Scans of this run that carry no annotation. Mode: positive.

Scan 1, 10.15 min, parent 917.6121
899.5997 [5]; 843.5422 [4]; 787.4774 [7]; 751.4359 [3]; 750.4261 [7]; 749.4271 [14]; 733.4233 [6]; 732.4173 [12]; 731.4163 [27]; 694.3641 [9]; 693.3632 [28]; 677.3586 [4]; 676.3580 [12]; 675.3510 [20]; 640.4337 [3]; 639.4277 [11]; 639.3110 [6]; 638.3035 [19]; 637.2980 [62]; 620.2941 [8]; 619.2883 [21]; 584.3641 [5]; 583.3702 [9]; 582.2401 [22]; 581.2379 [56]; 564.2303 [11]; 563.2296 [22]; 529.3027 [7]; 528.3029 [33]; 527.2988 [100]; 473.2409 [6]; 472.2404 [24]; 471.2379 [73]; 416.1768 [18]; 415.1754 [76]; 259.1693 [8]

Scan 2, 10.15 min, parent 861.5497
861.5568 [23]; 859.5634 [4]; 859.5219 [4]; 858.5346 [5]; 805.5414 [3]; 801.5093 [5]; 800.5251 [3]; 782.5352 [3]; 732.4213 [5]; 731.4144 [15]; 693.3746 [5]; 676.3588 [6]; 675.3481 [12]; 638.3085 [9]; 637.3121 [10]; 620.2907 [9]; 619.2921 [13]; 584.3643 [5]; 583.3738 [8]; 583.2379 [3]; 582.2399 [14]; 581.2404 [28]; 564.2294 [7]; 563.2275 [17]; 529.3004 [5]; 528.3011 [26]; 527.2996 [87]; 472.2422 [33]; 471.2375 [83]; 417.1841 [4]; 416.1819 [14]; 415.1744 [100]; 323.1876 [4]; 203.1075 [3]; 184.0751 [3]; 149.0611 [11]

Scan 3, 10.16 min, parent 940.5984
940.5974 [100]; 938.5831 [2]; 937.6685 [2]; 937.5825 [1]; 936.6451 [2]; 806.5336 [2]; 752.4261 [2]; 751.4259 [7]; 750.4364 [2]; 733.4077 [3]; 732.4197 [3]; 696.3716 [3]; 695.3645 [5]; 694.3590 [5]; 693.3698 [2]; 641.4200 [2]; 640.3179 [2]; 639.3055 [5]; 638.3029 [2]; 584.3596 [2]; 584.2424 [3]; 583.2392 [5]; 582.2476 [2]; 581.2954 [2]; 581.2311 [3]; 565.2318 [2]; 529.3099 [5]; 528.3056 [5]; 527.2858 [2]; 473.2402 [3]; 472.2408 [6]; 471.2384 [3]; 464.2271 [3]; 416.1786 [5]; 415.1842 [2]; 404.2043 [2]

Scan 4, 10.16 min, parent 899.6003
899.5992 [100]; 897.5973 [3]; 832.5632 [2]; 788.5065 [2]; 760.6001 [2]; 644.4626 [2]; 574.3386 [2]; 509.3732 [2]; 469.2607 [2]; 411.1650 [2]; 405.1710 [3]; 395.1760 [2]; 382.2237 [2]; 378.1833 [2]; 351.1869 [3]; 345.2178 [3]; 329.1549 [3]; 317.2377 [2]; 261.1879 [3]; 231.1176 [4]; 229.2027 [2]; 220.1741 [2]; 219.1726 [15]; 205.1256 [3]; 191.1218 [2]; 144.1142 [2]; 131.0683 [3]

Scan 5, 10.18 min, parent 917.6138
915.6042 [15]; 899.5991 [10]; 783.5986 [10]; 749.4221 [16]; 732.3922 [16]; 731.4228 [11]; 693.3779 [21]; 676.3582 [12]; 675.3549 [18]; 650.4971 [10]; 640.4296 [12]; 639.4205 [14]; 639.3164 [10]; 638.3375 [12]; 638.3022 [17]; 637.2977 [44]; 620.2990 [20]; 619.2981 [26]; 618.2291 [11]; 585.4243 [11]; 584.3804 [11]; 582.2466 [14]; 581.2310 [100]; 564.2562 [14]; 563.2185 [31]; 529.2788 [10]; 528.3031 [26]; 527.2993 [99]; 494.3023 [11]; 472.2560 [24]; 471.2379 [86]; 417.1962 [11]; 416.1765 [13]; 415.1738 [79]; 371.2080 [14]; 184.0715 [18]

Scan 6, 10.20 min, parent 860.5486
860.5483 [100]; 858.5403 [6]; 856.5685 [4]; 804.5295 [3]; 802.5175 [3]; 801.5457 [3]; 801.5092 [3]; 801.1682 [2]; 800.5245 [7]; 799.5328 [4]; 798.4999 [3]; 782.5306 [2]; 675.3607 [3]; 641.9652 [2]; 620.2874 [2]; 528.2991 [3]; 527.2907 [3]; 483.2296 [2]; 472.2425 [2]; 471.2396 [4]; 455.2762 [2]; 434.2509 [3]; 415.1837 [3]; 409.2420 [2]; 379.1910 [3]; 378.1881 [7]; 361.1787 [2]; 358.1655 [4]; 332.1891 [2]; 322.1664 [2]; 319.1168 [3]; 314.1736 [2]; 251.1411 [2]; 221.1132 [2]; 184.0776 [4]; 171.0711 [2]

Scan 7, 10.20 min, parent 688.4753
688.4736 [100]; 686.4539 [18]; 685.4313 [7]; 628.4393 [3]; 610.4805 [3]; 577.3516 [5]; 576.3407 [8]; 574.3386 [5]; 570.3868 [3]; 515.3383 [3]; 498.3513 [5]; 464.2314 [4]; 436.2800 [3]; 427.2327 [3]; 396.2669 [3]; 383.2289 [4]; 381.2277 [3]; 352.1760 [4]; 339.1010 [3]; 327.1781 [3]; 309.1454 [4]; 308.1484 [10]; 294.1353 [4]; 291.1414 [4]; 269.1041 [3]; 253.1141 [5]; 251.0897 [10]; 225.1112 [3]; 223.0927 [7]; 210.0750 [3]; 207.1056 [3]; 184.0717 [7]; 177.1013 [3]; 161.0890 [3]; 155.0697 [3]; 153.0579 [3]

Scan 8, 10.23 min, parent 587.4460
479.2621 [2]; 469.3512 [7]; 441.3178 [8]; 391.2830 [3]; 338.2386 [5]; 337.2360 [14]; 335.2224 [3]; 310.2074 [3]; 309.2023 [18]; 281.1684 [3]; 267.1246 [4]; 237.1486 [4]; 221.1140 [5]; 213.0751 [12]; 211.0603 [21]; 194.1244 [3]; 193.1201 [34]; 193.0483 [8]; 184.0724 [2]; 179.1004 [2]; 178.0932 [10]; 177.0884 [100]; 167.0674 [2]; 165.0527 [3]; 137.0594 [3]

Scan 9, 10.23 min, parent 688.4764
688.4746 [100]; 686.6232 [3]; 686.4564 [27]; 685.4407 [3]; 632.4451 [2]; 632.3974 [4]; 629.4594 [4]; 628.4595 [10]; 579.3091 [4]; 576.3458 [12]; 574.3284 [4]; 519.3423 [2]; 516.3246 [9]; 397.2919 [2]; 363.1704 [2]; 331.1485 [2]; 327.1731 [3]; 321.2834 [2]; 321.1548 [2]; 309.1574 [7]; 308.1520 [6]; 293.2019 [2]; 291.1423 [2]; 272.1280 [3]; 271.1177 [3]; 269.0984 [3]; 251.0870 [9]; 249.1095 [3]; 236.1366 [2]; 233.0831 [3]; 223.0979 [3]; 209.0746 [2]; 203.0780 [2]; 184.0691 [5]; 161.0895 [2]; 123.1211 [2]

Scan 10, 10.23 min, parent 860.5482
860.5482 [100]; 858.5677 [6]; 858.4760 [3]; 857.5726 [8]; 857.4598 [3]; 856.5626 [4]; 803.4805 [3]; 801.5623 [3]; 800.5242 [7]; 800.4686 [3]; 798.5123 [4]; 782.5722 [3]; 749.4219 [4]; 607.3995 [3]; 603.4751 [3]; 581.2385 [3]; 528.3056 [3]; 527.2961 [9]; 499.2609 [3]; 472.2328 [3]; 471.2418 [5]; 445.2699 [3]; 439.2143 [5]; 438.2148 [3]; 415.1775 [7]; 396.1927 [5]; 390.1868 [3]; 389.2389 [3]; 379.2456 [3]; 378.1929 [6]; 361.1966 [3]; 360.1752 [4]; 358.1917 [3]; 352.2270 [3]; 260.1378 [3]; 184.0710 [9]

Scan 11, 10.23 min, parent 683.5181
681.4839 [6]; 607.4220 [4]; 607.3778 [3]; 574.3391 [4]; 495.2647 [3]; 494.3437 [5]; 441.2181 [3]; 439.2062 [5]; 389.2506 [2]; 366.3850 [2]; 365.2195 [4]; 364.2162 [15]; 348.2267 [2]; 338.2298 [3]; 326.2390 [2]; 310.1608 [3]; 309.1507 [18]; 308.1481 [100]; 307.1364 [6]; 306.1332 [17]; 298.2050 [2]; 290.1760 [2]; 290.1388 [9]; 289.1247 [3]; 288.1251 [7]; 281.1059 [3]; 280.1534 [8]; 263.1613 [3]; 262.1407 [10]; 260.1297 [4]; 244.1325 [5]; 237.0813 [3]; 234.1480 [10]; 153.0520 [6]; 152.0430 [2]; 151.0378 [4]

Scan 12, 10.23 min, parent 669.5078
667.5712 [8]; 651.4214 [9]; 610.4670 [6]; 509.4095 [5]; 507.4095 [12]; 498.3622 [9]; 456.2911 [14]; 452.3643 [7]; 423.3394 [6]; 414.3000 [7]; 396.2793 [12]; 396.1946 [7]; 368.2105 [8]; 350.1938 [11]; 340.2118 [7]; 339.2208 [5]; 322.2198 [5]; 312.1423 [21]; 311.2926 [9]; 309.1501 [6]; 308.1511 [14]; 306.2045 [13]; 294.1346 [100]; 290.1297 [7]; 280.1538 [11]; 267.1378 [7]; 266.1366 [8]; 251.1426 [6]; 250.1449 [31]; 249.1020 [6]; 248.1337 [9]; 238.1365 [5]; 234.1497 [6]; 222.1072 [5]; 210.0980 [6]; 208.1393 [7]

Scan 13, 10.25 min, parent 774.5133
774.5118 [100]; 772.6083 [2]; 772.5024 [9]; 771.6049 [4]; 770.6070 [2]; 723.4864 [1]; 715.4969 [4]; 714.4935 [10]; 662.3851 [1]; 631.5048 [2]; 602.3670 [2]; 409.2561 [1]; 408.2370 [2]; 387.2946 [1]; 385.2717 [3]; 363.2856 [1]; 354.1823 [1]; 353.1700 [2]; 352.1747 [2]; 335.1750 [2]; 334.1665 [6]; 316.1529 [2]; 307.2942 [1]; 307.1714 [2]; 288.1545 [3]; 261.1614 [1]; 186.0772 [2]; 185.0761 [5]; 184.0735 [50]

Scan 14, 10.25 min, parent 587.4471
531.3706 [4]; 479.2605 [7]; 469.3482 [5]; 441.3198 [15]; 419.2396 [3]; 391.2819 [4]; 338.2353 [4]; 337.2350 [23]; 335.2205 [3]; 325.2078 [2]; 309.2036 [12]; 282.1761 [5]; 281.1691 [20]; 270.1456 [2]; 267.1234 [4]; 265.1749 [3]; 237.1419 [3]; 229.0690 [7]; 221.1165 [5]; 213.0735 [10]; 212.0640 [6]; 211.0606 [65]; 209.1500 [2]; 194.1220 [9]; 194.0529 [2]; 193.1208 [46]; 193.0481 [16]; 183.0656 [4]; 179.0880 [3]; 178.0904 [10]; 177.0883 [100]; 165.0571 [9]; 149.0591 [5]; 147.0444 [3]; 121.0646 [3]

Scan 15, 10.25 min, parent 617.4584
615.5877 [2]; 615.4713 [16]; 555.4320 [2]; 503.3447 [2]; 469.3439 [4]; 441.3243 [3]; 425.3295 [4]; 379.3187 [2]; 378.1996 [3]; 373.2357 [2]; 373.2036 [3]; 346.2207 [6]; 345.2195 [5]; 338.2480 [7]; 337.2359 [12]; 327.2051 [3]; 309.2024 [14]; 304.1876 [5]; 286.1842 [6]; 283.1691 [2]; 281.1712 [19]; 266.1760 [3]; 265.2068 [3]; 265.1753 [27]; 249.1431 [3]; 237.1421 [5]; 194.1235 [3]; 193.1949 [3]; 193.1183 [24]; 193.0489 [2]; 190.1266 [3]; 178.0946 [8]; 177.0879 [100]; 175.1138 [2]; 143.0333 [2]; 133.0943 [2]

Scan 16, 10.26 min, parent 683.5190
681.4932 [2]; 681.4348 [3]; 628.4532 [2]; 494.3376 [3]; 420.2767 [3]; 382.2256 [5]; 365.2169 [4]; 364.2085 [13]; 362.2062 [2]; 326.1567 [3]; 325.1555 [2]; 310.1647 [4]; 309.1511 [15]; 308.1492 [100]; 307.1299 [3]; 306.1372 [10]; 290.1381 [16]; 289.1259 [3]; 288.1212 [4]; 280.1527 [6]; 278.1415 [2]; 273.1343 [2]; 272.1274 [4]; 263.1425 [3]; 262.1430 [10]; 260.1333 [2]; 251.0898 [7]; 244.1313 [10]; 234.1499 [8]; 216.1409 [5]; 207.1415 [3]

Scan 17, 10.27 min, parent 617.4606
615.4717 [20]; 614.4631 [4]; 530.3866 [6]; 503.3309 [7]; 485.3268 [6]; 457.3448 [4]; 441.3075 [4]; 416.2792 [4]; 369.2585 [5]; 346.2172 [7]; 345.2204 [10]; 338.2352 [12]; 337.2316 [27]; 309.2042 [26]; 304.2875 [4]; 295.1510 [5]; 286.2033 [9]; 286.1368 [4]; 282.1965 [5]; 281.1749 [6]; 266.1849 [4]; 265.1784 [31]; 259.1689 [5]; 245.1232 [5]; 237.1521 [5]; 230.0533 [6]; 227.0580 [4]; 210.1604 [5]; 193.1206 [22]; 184.0674 [4]; 178.0938 [12]; 177.0869 [100]; 156.1032 [5]; 134.0734 [4]; 123.0838 [6]; 89.0575 [5]

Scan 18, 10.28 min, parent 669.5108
669.5180 [32]; 667.3911 [9]; 611.4685 [9]; 610.4670 [39]; 600.4513 [6]; 507.4249 [10]; 498.3575 [13]; 456.2939 [11]; 452.3345 [7]; 424.2635 [8]; 400.2278 [7]; 382.2228 [22]; 368.2072 [12]; 350.1976 [16]; 340.2137 [9]; 339.2244 [12]; 313.2119 [7]; 312.2983 [8]; 312.1472 [25]; 311.2958 [25]; 308.1555 [9]; 306.2056 [31]; 295.1349 [16]; 294.1349 [92]; 290.1344 [9]; 268.1364 [7]; 266.1376 [14]; 255.1326 [6]; 252.1557 [7]; 251.1515 [13]; 251.0892 [8]; 250.1429 [100]; 223.1961 [7]; 210.0751 [16]; 208.1306 [14]; 135.0774 [6]

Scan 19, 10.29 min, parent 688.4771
688.4763 [100]; 686.4607 [11]; 632.4385 [2]; 630.4591 [2]; 629.4570 [8]; 628.4584 [17]; 626.4448 [1]; 610.4825 [2]; 577.3522 [2]; 576.3552 [6]; 574.3323 [2]; 572.3944 [2]; 517.3296 [3]; 516.3297 [6]; 433.2605 [2]; 404.2059 [2]; 400.2493 [2]; 325.1619 [3]; 313.1318 [2]; 310.1549 [2]; 309.1512 [4]; 308.1488 [13]; 306.1378 [3]; 305.1733 [2]; 291.1502 [1]; 290.1375 [4]; 285.0967 [1]; 280.1575 [1]; 262.1467 [2]; 252.0972 [3]; 251.0909 [18]; 244.1362 [2]; 235.1560 [2]; 234.1484 [2]; 216.1352 [1]; 184.0780 [1]

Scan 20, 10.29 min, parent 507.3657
507.3630 [100]; 505.3541 [4]; 505.3056 [4]; 504.5551 [4]; 461.2613 [5]; 449.2785 [4]; 408.7868 [6]; 405.4262 [3]; 396.2333 [5]; 395.2457 [27]; 381.8122 [6]; 343.8176 [6]; 318.7829 [4]; 316.0934 [6]; 284.3262 [4]; 283.2637 [4]; 275.1581 [4]; 264.1325 [4]; 226.9074 [5]; 197.1183 [4]; 193.0538 [3]; 165.0878 [4]; 143.0614 [7]; 123.1208 [5]

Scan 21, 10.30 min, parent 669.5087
667.5197 [9]; 666.6275 [11]; 611.4745 [12]; 610.4664 [51]; 512.3589 [7]; 507.4197 [32]; 498.3418 [23]; 480.3296 [8]; 415.2219 [9]; 396.2845 [7]; 382.2184 [34]; 350.1982 [15]; 344.1721 [17]; 340.2318 [8]; 339.2328 [13]; 326.1601 [11]; 312.1553 [15]; 311.2835 [19]; 309.1577 [9]; 308.1441 [28]; 295.1418 [25]; 294.1387 [42]; 263.1497 [11]; 252.1521 [10]; 251.1449 [13]; 251.0939 [23]; 250.1440 [100]; 247.1566 [7]; 231.1246 [9]; 228.0844 [7]; 208.1348 [34]; 205.0898 [8]; 182.0815 [9]; 165.0562 [7]; 164.0690 [15]; 120.0907 [7]

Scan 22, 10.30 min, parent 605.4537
603.4531 [85]; 602.4409 [66]; 577.4755 [32]; 494.3998 [37]; 490.3203 [52]; 475.3048 [39]; 436.2801 [28]; 382.2723 [28]; 381.2730 [40]; 375.2587 [33]; 364.2630 [37]; 354.2696 [35]; 348.2502 [27]; 335.2691 [100]; 332.1903 [30]; 325.1888 [28]; 322.1692 [47]; 308.1566 [50]; 289.1729 [32]; 285.2452 [29]; 283.1573 [56]; 279.1957 [53]; 272.1227 [27]; 241.1506 [35]; 235.1133 [28]; 233.1314 [65]; 227.0905 [44]; 225.0756 [52]; 208.0985 [35]; 207.1014 [40]; 206.1225 [38]; 199.0949 [35]; 196.1411 [32]; 181.0893 [46]; 137.0656 [28]; 123.0894 [32]

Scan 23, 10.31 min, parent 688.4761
688.4760 [100]; 686.4601 [12]; 685.4283 [2]; 632.4537 [3]; 630.4629 [3]; 629.4625 [6]; 628.4553 [22]; 626.4445 [1]; 610.4741 [2]; 579.3130 [1]; 577.3488 [2]; 576.3513 [5]; 574.3376 [2]; 517.3323 [4]; 516.3305 [9]; 326.1594 [2]; 311.1137 [3]; 310.1544 [2]; 309.1500 [4]; 308.1504 [20]; 306.1416 [1]; 305.1711 [3]; 291.1426 [3]; 290.1350 [2]; 280.1539 [2]; 272.1280 [1]; 269.1016 [1]; 262.1443 [5]; 252.0937 [6]; 251.0919 [31]; 244.1340 [2]; 234.1492 [1]; 223.0967 [1]; 216.1380 [1]; 216.1034 [1]; 207.1381 [1]

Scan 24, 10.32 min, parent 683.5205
574.3422 [3]; 382.2194 [4]; 364.2119 [6]; 362.1962 [2]; 326.1609 [10]; 324.1419 [3]; 310.1544 [2]; 309.1524 [17]; 308.1487 [100]; 306.1353 [8]; 291.1411 [3]; 290.1392 [18]; 288.1242 [6]; 280.1545 [8]; 272.1355 [3]; 262.1432 [15]; 251.0900 [7]; 244.1345 [12]; 234.1489 [5]; 218.1524 [3]; 216.1358 [6]

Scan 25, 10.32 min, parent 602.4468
602.4395 [100]; 600.4256 [24]; 599.4792 [5]; 543.4855 [4]; 493.2740 [4]; 491.3209 [10]; 490.3099 [27]; 488.2999 [16]; 419.3069 [4]; 378.1834 [7]; 377.1714 [4]; 376.1752 [5]; 332.1778 [3]; 284.1594 [4]; 281.1436 [4]; 261.1534 [4]; 251.2051 [4]; 243.0767 [4]; 227.0927 [14]; 226.0775 [8]; 225.0760 [27]; 221.0787 [4]; 209.1482 [4]; 209.0803 [7]; 207.0627 [7]; 205.0899 [4]; 197.0799 [8]; 191.1754 [4]; 181.0889 [5]; 178.1314 [3]; 177.0557 [4]; 151.0789 [5]; 147.1173 [4]; 137.0618 [6]; 121.0615 [4]; 85.0275 [4]

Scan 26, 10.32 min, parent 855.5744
855.5698 [100]; 853.6079 [8]; 795.5260 [7]; 792.5771 [9]; 784.5732 [6]; 723.4885 [6]; 606.3871 [7]; 572.3876 [6]; 552.5180 [6]; 517.3573 [7]; 477.3229 [10]; 452.2658 [9]; 421.2498 [16]; 420.1999 [7]; 417.2154 [6]; 416.2295 [7]; 415.2138 [19]; 387.2243 [5]; 379.1734 [7]; 378.1848 [12]; 371.2296 [5]; 371.0976 [6]; 369.2305 [6]; 361.1645 [8]; 360.1758 [12]; 355.1172 [8]; 355.0734 [6]; 341.2177 [11]; 341.1631 [6]; 339.2132 [6]; 300.0705 [6]; 299.0671 [6]; 298.1829 [5]; 193.1233 [5]; 184.0743 [5]; 178.1248 [6]

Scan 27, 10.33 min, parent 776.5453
774.7010 [3]; 774.6255 [3]; 774.5103 [100]; 773.4871 [8]; 772.5037 [5]; 721.4705 [7]; 714.4814 [10]; 654.4695 [3]; 632.5176 [3]; 602.3745 [4]; 599.4957 [4]; 598.6754 [3]; 597.4907 [8]; 577.5177 [3]; 535.9658 [7]; 486.2925 [4]; 422.3164 [3]; 394.1953 [3]; 386.2756 [4]; 385.2793 [6]; 371.1021 [4]; 361.2698 [4]; 359.0262 [3]; 335.1655 [3]; 334.1605 [6]; 333.1540 [4]; 311.1108 [3]; 261.1683 [3]; 186.0752 [6]; 185.0769 [9]; 184.0731 [25]; 164.9958 [4]; 164.0060 [4]; 146.9814 [13]; 137.1310 [3]; 97.0685 [3]

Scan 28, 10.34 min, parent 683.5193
626.4308 [2]; 520.3724 [4]; 519.3617 [5]; 382.2261 [5]; 380.2036 [2]; 364.2113 [7]; 362.1908 [2]; 340.2072 [2]; 326.1584 [7]; 310.1530 [3]; 309.1524 [21]; 308.1481 [100]; 306.1335 [7]; 291.1422 [3]; 290.1378 [17]; 288.1225 [6]; 281.1559 [3]; 280.1549 [14]; 272.1283 [2]; 263.1466 [4]; 262.1439 [16]; 251.0893 [6]; 244.1315 [10]; 234.1488 [5]; 216.1383 [6]

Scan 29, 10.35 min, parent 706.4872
706.4857 [25]; 704.5854 [2]; 704.4511 [19]; 703.4158 [2]; 646.4652 [11]; 594.2748 [2]; 575.4989 [3]; 565.9695 [4]; 559.4285 [2]; 535.3499 [3]; 534.3375 [7]; 476.3376 [3]; 464.2899 [3]; 407.2937 [5]; 365.1324 [3]; 360.0204 [2]; 359.0280 [3]; 357.0695 [3]; 345.1776 [2]; 322.1602 [3]; 300.2963 [2]; 299.0684 [3]; 288.1107 [4]; 287.0027 [2]; 277.0988 [3]; 273.1266 [3]; 264.2606 [3]; 251.0864 [2]; 245.1562 [2]; 185.0791 [10]; 184.0746 [100]; 181.0887 [2]; 130.1579 [3]; 125.0762 [3]; 124.9996 [5]; 111.0868 [3]

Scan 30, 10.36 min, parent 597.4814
489.3024 [3]; 488.2968 [8]; 376.1756 [4]; 338.1985 [7]; 283.1341 [5]; 282.1329 [26]; 280.1164 [6]; 265.1246 [23]; 264.1227 [100]; 262.1085 [33]; 254.1340 [2]; 238.1026 [4]; 237.1242 [2]; 236.1276 [15]; 234.1093 [4]; 220.0958 [11]; 218.1160 [8]; 216.1008 [3]; 202.0692 [4]; 193.1373 [4]; 192.1363 [34]; 190.1207 [14]; 168.1030 [5]; 165.1275 [4]; 163.1105 [8]; 156.0668 [3]; 150.0934 [4]

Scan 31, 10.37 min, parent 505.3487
505.3481 [80]; 503.2532 [6]; 447.3641 [7]; 424.7995 [13]; 409.7864 [6]; 394.2317 [23]; 393.2242 [100]; 381.7961 [7]; 361.2628 [8]; 312.2963 [5]; 295.0487 [6]; 282.1232 [8]; 282.0948 [6]; 281.0943 [9]; 261.1351 [5]; 258.2315 [8]; 256.3025 [9]; 211.0964 [5]; 207.2170 [9]; 169.0438 [7]

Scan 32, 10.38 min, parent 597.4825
488.2946 [14]; 376.1750 [4]; 338.1914 [2]; 283.1377 [2]; 282.1331 [15]; 280.1190 [8]; 266.1282 [3]; 265.1268 [15]; 264.1229 [100]; 263.1104 [5]; 262.1082 [25]; 254.1395 [4]; 246.1113 [4]; 238.1421 [3]; 238.1070 [3]; 237.1361 [3]; 236.1266 [12]; 234.1144 [6]; 220.0961 [14]; 219.1170 [3]; 218.1170 [12]; 216.1039 [3]; 209.1169 [2]; 193.1452 [3]; 193.0860 [4]; 192.1392 [22]; 191.1237 [2]; 190.1217 [22]; 175.0719 [2]; 168.1013 [4]; 165.1296 [4]; 164.1105 [2]; 163.1106 [9]; 150.0891 [3]; 107.0494 [5]

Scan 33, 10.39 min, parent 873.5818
873.5820 [100]; 870.1426 [5]; 814.5580 [11]; 813.5670 [25]; 792.6197 [5]; 791.5800 [15]; 756.5474 [5]; 747.5092 [13]; 728.0462 [7]; 701.4563 [7]; 691.4572 [5]; 682.4550 [6]; 652.4794 [12]; 629.4976 [8]; 617.3547 [6]; 603.5034 [7]; 576.2531 [6]; 490.3676 [6]; 477.2181 [5]; 469.3104 [9]; 436.2318 [9]; 427.2224 [6]; 416.2074 [7]; 411.7867 [6]; 364.2529 [5]; 362.2812 [6]; 343.1974 [7]; 341.2530 [7]; 339.2394 [6]; 339.1569 [7]; 331.1731 [5]; 328.1100 [5]; 327.2429 [6]; 323.0236 [7]; 311.2951 [5]; 279.2663 [5]

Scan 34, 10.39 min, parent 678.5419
503.4093 [8]; 496.2782 [11]; 422.2763 [6]; 422.2514 [6]; 421.2193 [7]; 419.2422 [9]; 409.2675 [10]; 389.3322 [6]; 380.2471 [7]; 347.1904 [6]; 346.1820 [19]; 345.1809 [100]; 335.1953 [7]; 324.1460 [6]; 317.1868 [14]; 307.2110 [12]; 307.1360 [8]; 306.1375 [19]; 299.2616 [6]; 299.1356 [6]; 289.1879 [6]; 288.1227 [16]; 274.1963 [7]; 273.1954 [12]; 271.1855 [6]; 262.1803 [6]; 260.1297 [9]; 253.1708 [6]; 237.1487 [7]; 191.1313 [6]; 177.0063 [6]; 151.0380 [8]; 133.0927 [8]; 121.0982 [10]; 101.0681 [16]; 99.0648 [6]

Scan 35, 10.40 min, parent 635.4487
635.4496 [100]; 633.4319 [73]; 586.4561 [7]; 523.3249 [13]; 522.3234 [8]; 521.3058 [16]; 505.3044 [5]; 502.2961 [5]; 455.2121 [5]; 411.2034 [11]; 409.2597 [5]; 390.1982 [5]; 369.1925 [5]; 351.2473 [6]; 351.1176 [4]; 319.2620 [5]; 313.3218 [5]; 297.0618 [5]; 296.3271 [5]; 284.2701 [6]; 277.7052 [4]; 264.0731 [4]; 261.0238 [7]; 260.1311 [7]; 259.1646 [4]; 243.1583 [8]; 241.0688 [11]; 225.1426 [9]; 195.1225 [6]; 191.0658 [7]; 171.0979 [6]; 165.0910 [6]; 153.0544 [6]; 147.1178 [7]; 140.0459 [8]; 121.1039 [8]

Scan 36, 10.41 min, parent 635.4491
635.4537 [100]; 633.5525 [8]; 633.4964 [6]; 633.4327 [35]; 599.4844 [4]; 580.4506 [4]; 524.3217 [5]; 523.3486 [4]; 522.3061 [12]; 521.3087 [18]; 505.3234 [7]; 499.2915 [4]; 498.2801 [6]; 474.3212 [4]; 411.2096 [5]; 409.1823 [6]; 336.2053 [5]; 311.3515 [5]; 311.2871 [9]; 305.9709 [4]; 301.1574 [6]; 297.0517 [4]; 292.1580 [4]; 291.2261 [5]; 283.2726 [7]; 283.1164 [6]; 279.1529 [5]; 266.2600 [6]; 247.2082 [5]; 242.0820 [5]; 227.1089 [4]; 197.0766 [3]; 190.1251 [5]; 148.0850 [6]

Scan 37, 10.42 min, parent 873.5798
873.5814 [100]; 871.6981 [7]; 871.6135 [6]; 870.6036 [8]; 869.5869 [6]; 834.6577 [5]; 826.5235 [8]; 817.5472 [5]; 814.5613 [5]; 813.5494 [12]; 806.6006 [8]; 806.5486 [5]; 792.5664 [9]; 756.5473 [6]; 699.4279 [7]; 697.4940 [11]; 692.4633 [8]; 680.4335 [6]; 634.4593 [6]; 623.4041 [5]; 551.2382 [5]; 548.3516 [7]; 521.3268 [5]; 496.2684 [8]; 459.2658 [7]; 457.2092 [6]; 450.2451 [6]; 382.0436 [6]; 339.1299 [6]; 311.2865 [5]; 283.2885 [5]; 268.0042 [7]; 207.1483 [7]; 203.1767 [7]; 185.1317 [8]; 184.0709 [7]

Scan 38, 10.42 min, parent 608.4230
608.4265 [100]; 606.5703 [7]; 606.4022 [33]; 605.4405 [18]; 605.3922 [15]; 574.5295 [7]; 547.3923 [18]; 497.3003 [12]; 495.3619 [12]; 495.2910 [40]; 494.2696 [11]; 489.3267 [7]; 435.2914 [7]; 435.2604 [13]; 422.1178 [9]; 368.2062 [13]; 322.1634 [15]; 299.0491 [14]; 297.2068 [7]; 283.2685 [15]; 283.1571 [7]; 281.3108 [8]; 268.1700 [8]; 261.1773 [7]; 256.0956 [7]; 239.0560 [8]; 238.0783 [9]; 230.0919 [7]; 229.0989 [10]; 225.0734 [7]; 221.0424 [16]; 205.1149 [7]; 185.1514 [12]; 179.0278 [12]; 153.0764 [7]; 149.0608 [7]

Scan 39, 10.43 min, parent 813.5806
813.5868 [25]; 811.6006 [56]; 811.5118 [10]; 811.0990 [7]; 810.5981 [59]; 809.5925 [17]; 756.5781 [10]; 621.4125 [11]; 505.3319 [8]; 483.3794 [12]; 447.2874 [16]; 425.3130 [7]; 380.1651 [8]; 378.2763 [7]; 367.2764 [9]; 362.1700 [9]; 357.7758 [11]; 339.1379 [7]; 319.2144 [7]; 305.1447 [7]; 299.7233 [8]; 291.2169 [10]; 274.6942 [8]; 273.1798 [13]; 244.1612 [10]; 233.1783 [15]; 215.1395 [7]; 197.1127 [11]; 185.0717 [6]; 184.0727 [100]; 175.1329 [17]; 159.1379 [8]; 125.0009 [6]; 118.0938 [7]; 117.0901 [19]; 87.0415 [7]

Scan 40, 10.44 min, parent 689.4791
689.4810 [82]; 687.5154 [24]; 687.4525 [37]; 686.4528 [100]; 653.3363 [10]; 632.5524 [12]; 632.4476 [20]; 627.4415 [10]; 626.4266 [13]; 611.4720 [9]; 610.4886 [11]; 576.3972 [9]; 576.3447 [15]; 574.3232 [18]; 517.3280 [9]; 514.3141 [19]; 498.3389 [16]; 489.3149 [9]; 477.2397 [10]; 397.2648 [10]; 344.1342 [12]; 308.1480 [20]; 307.1385 [12]; 280.1639 [13]; 261.1314 [15]; 255.0779 [10]; 253.1416 [10]; 251.0992 [13]; 227.0562 [11]; 207.1005 [13]; 182.0783 [9]; 157.1203 [11]; 150.1045 [12]; 138.0954 [15]; 121.0984 [9]; 112.0671 [11]

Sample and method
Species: Homo sapiens
Instrument: maXis
Clinical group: cystic fibrosis
Method: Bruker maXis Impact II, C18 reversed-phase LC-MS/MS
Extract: ethyl acetate and methanol
Material: sputum
Data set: Longitudinal CF Sputum Samples
